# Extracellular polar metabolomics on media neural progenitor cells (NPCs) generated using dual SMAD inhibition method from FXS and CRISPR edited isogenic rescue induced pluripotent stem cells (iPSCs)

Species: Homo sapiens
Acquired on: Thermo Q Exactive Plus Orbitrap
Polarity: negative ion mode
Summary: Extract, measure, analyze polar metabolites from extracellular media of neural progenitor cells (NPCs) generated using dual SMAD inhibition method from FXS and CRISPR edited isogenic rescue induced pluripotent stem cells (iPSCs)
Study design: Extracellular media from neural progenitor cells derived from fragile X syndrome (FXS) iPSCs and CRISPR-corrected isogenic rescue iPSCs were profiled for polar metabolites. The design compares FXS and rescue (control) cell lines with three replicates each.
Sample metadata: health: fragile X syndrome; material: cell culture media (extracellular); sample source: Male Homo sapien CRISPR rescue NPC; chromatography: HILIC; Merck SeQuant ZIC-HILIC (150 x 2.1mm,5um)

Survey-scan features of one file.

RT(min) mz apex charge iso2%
9.49 370.869 4.3e5 - -
9.49 120.065 3.8e5 - -
9.49 172.949 1.6e5 - -
9.49 364.889 1.2e5 - -
9.49 193.035 1.1e5 - -
9.52 103.002 4.6e5 - -
9.52 254.907 8.2e4 - -
9.52 172.051 7.8e4 - -
9.52 332.884 6.4e4 - -
9.52 271.095 5.4e4 - -
9.54 158.071 1.0e5 - -
9.54 333.060 8.7e4 1 -
9.54 118.003 8.0e4 - -
9.54 153.030 7.0e4 - -
9.54 170.081 6.7e4 - -
9.54 165.066 6.1e4 - -
9.54 178.072 6.0e4 - -
9.54 185.046 5.6e4 - -
9.55 268.908 6.7e4 - -
9.57 122.975 5.2e5 - -
9.57 150.041 6.5e4 - -
9.59 172.969 6.6e4 - -
9.59 136.990 5.7e4 - -
9.61 116.070 5.0e5 - -
9.61 182.996 1.0e5 - -
9.61 89.013 9.3e4 - -
9.61 136.935 7.4e4 - -
9.64 225.985 2.5e5 - -
9.64 74.992 2.0e5 - -
9.64 94.991 1.6e5 - -
9.64 172.965 1.3e5 - -
9.64 239.023 9.3e4 - -
9.64 228.915 8.3e4 - -
9.64 116.006 7.7e4 - -
9.66 80.964 5.3e5 - -
9.66 221.012 5.0e5 1 2
9.66 215.032 3.3e5 - -
9.66 201.037 2.2e5 - -
9.66 94.976 1.9e5 - -
9.66 138.952 1.6e5 - -
9.66 142.980 1.4e5 - -
9.66 148.006 1.3e5 - -
9.66 212.093 1.1e5 - -
9.66 298.990 1.0e5 - -
9.66 178.061 9.5e4 - -
9.66 241.030 9.2e4 - -
9.66 317.000 8.9e4 - -
9.66 137.071 8.3e4 - -
9.66 154.086 7.9e4 - -
9.66 236.988 7.3e4 - -
9.66 213.078 6.8e4 - -
9.66 201.089 6.6e4 - -
9.66 235.013 6.6e4 - -
9.66 117.054 5.7e4 - -
9.66 153.055 5.7e4 - -
9.69 217.029 1.3e5 - -
9.69 359.120 1.1e5 1 -
9.69 172.969 1.1e5 - -
9.69 136.014 5.6e4 - -
9.71 96.044 5.4e4 - -
9.73 77.968 5.4e5 - -
9.73 131.045 7.9e4 - -
9.73 170.081 6.1e4 - -
9.76 100.003 9.2e4 - -
9.76 154.953 6.4e4 - -
9.78 91.029 6.6e5 - -
9.78 177.040 7.7e4 - -
9.78 133.991 6.9e4 - -
9.81 94.976 2.1e5 - -
9.81 185.154 7.0e4 - -
9.81 252.930 6.7e4 - -
9.81 178.072 6.5e4 - -
9.81 162.030 6.1e4 - -
9.83 120.065 6.2e5 - -
9.83 90.970 4.5e5 - -
9.83 89.036 1.7e5 - -
9.83 156.951 1.3e5 - -
9.85 76.970 1.6e5 - -
9.85 162.959 9.1e4 - -
9.88 75.007 6.7e5 - -
9.88 133.051 6.4e5 - -
9.88 228.089 2.0e5 - -
9.88 94.003 1.9e5 - -
9.88 120.019 1.9e5 - -
9.88 76.003 1.5e5 - -
9.88 96.055 1.4e5 - -
9.88 176.046 1.3e5 - -
9.88 191.093 1.3e5 - -
9.88 158.035 1.3e5 - -
9.88 169.051 1.2e5 - -
9.88 204.088 1.2e5 - -
9.88 135.066 1.2e5 - -
9.88 255.100 1.1e5 - -
9.88 162.077 1.1e5 - -
9.88 153.030 9.8e4 - -
9.88 213.078 8.7e4 - -
9.88 269.116 7.6e4 - -
9.88 141.066 7.6e4 - -
9.88 155.045 7.4e4 - -
9.88 136.039 7.4e4 - -
9.88 167.057 7.0e4 - -
9.88 227.104 6.8e4 - -
9.88 96.044 6.5e4 - -
9.88 150.937 6.3e4 - -
9.88 117.045 6.0e4 - -
9.88 256.084 5.7e4 - -
9.90 135.029 5.9e5 - -
9.90 152.985 1.7e5 - -
9.90 232.937 6.9e4 - -
9.90 97.003 6.9e4 - -
9.90 138.055 6.6e4 - -
9.90 152.970 6.2e4 - -
9.92 190.017 6.1e4 - -
9.92 74.989 5.8e4 - -
9.95 133.051 6.7e5 - -
9.95 80.964 5.2e5 - -
9.95 234.921 5.0e5 - -
9.95 139.050 1.8e5 - -
9.95 196.062 1.8e5 - -
9.95 156.056 1.7e5 - -
9.95 134.071 1.5e5 - -
9.95 205.072 1.2e5 - -
9.95 199.073 1.2e5 - -
9.95 146.054 1.2e5 - -
9.95 185.046 1.0e5 - -
9.95 165.077 1.0e5 - -
9.95 239.105 9.9e4 - -
9.95 99.044 9.8e4 - -
9.95 170.046 9.8e4 - -
9.95 223.073 9.6e4 - -
9.95 244.084 8.2e4 - -
9.95 193.090 8.1e4 - -
9.95 176.082 7.8e4 - -
9.95 135.019 7.0e4 - -
9.95 115.050 6.9e4 - -
9.95 185.154 6.7e4 - -
9.95 92.974 6.5e4 - -
9.95 266.116 6.2e4 - -
9.95 303.120 5.6e4 - -
9.97 166.050 6.0e4 - -
9.98 335.158 4.2e5 1 2
10.00 198.954 5.5e4 - -
10.02 94.976 1.9e5 - -
10.02 215.114 9.5e4 - -
10.02 221.154 8.8e4 - -
10.02 165.066 6.8e4 - -
10.02 195.051 6.5e4 - -
10.02 117.055 6.3e4 - -
10.04 91.029 5.6e5 - -
10.04 133.051 5.2e5 - -
10.04 213.089 2.1e5 - -
10.04 142.040 1.0e5 - -
10.04 252.100 9.3e4 - -
10.04 94.987 9.2e4 - -
10.04 224.094 8.3e4 - -
10.04 94.975 8.1e4 - -
10.04 149.035 7.4e4 - -
10.04 147.055 7.2e4 - -
10.04 132.029 7.1e4 - -
10.04 201.089 6.1e4 - -
10.04 212.057 6.0e4 - -
10.04 221.067 5.7e4 - -
10.04 80.010 5.5e4 - -
10.05 307.151 3.2e5 1 -
10.07 156.943 5.9e5 - -
10.07 174.961 3.2e5 - -
10.07 187.108 1.1e5 - -
10.07 206.996 7.8e4 - -
10.07 79.956 6.4e4 - -
10.07 217.109 6.2e4 - -
10.09 152.001 5.6e5 - -
10.09 80.964 5.6e5 - -
10.09 145.097 8.6e4 - -
10.09 131.090 5.9e4 - -
10.09 150.041 5.6e4 - -
10.12 136.935 8.5e4 - -
10.12 155.045 6.4e4 - -
10.12 251.097 3.4e5 - -
10.14 282.111 2.5e5 - -
10.14 213.984 1.7e5 - -
10.14 172.949 1.6e5 - -
10.14 158.126 5.8e4 - -
10.16 233.086 2.1e5 - -
10.16 264.101 1.9e5 - -
10.16 234.928 8.2e4 - -
10.16 133.991 6.8e4 - -
10.16 235.921 6.5e4 - -
10.19 235.953 5.7e4 - -
10.21 130.086 5.8e5 - -
10.21 94.991 2.0e5 - -
10.21 427.061 1.8e5 - -
10.21 283.104 1.0e5 - -
10.21 303.090 7.0e4 - -
10.21 265.093 6.0e4 - -
10.23 94.971 7.4e4 - -
10.23 303.083 7.0e4 - -
10.23 167.057 6.6e4 - -
10.23 220.101 5.7e4 - -
10.24 425.081 2.9e5 1 10
10.26 138.066 2.3e5 - -
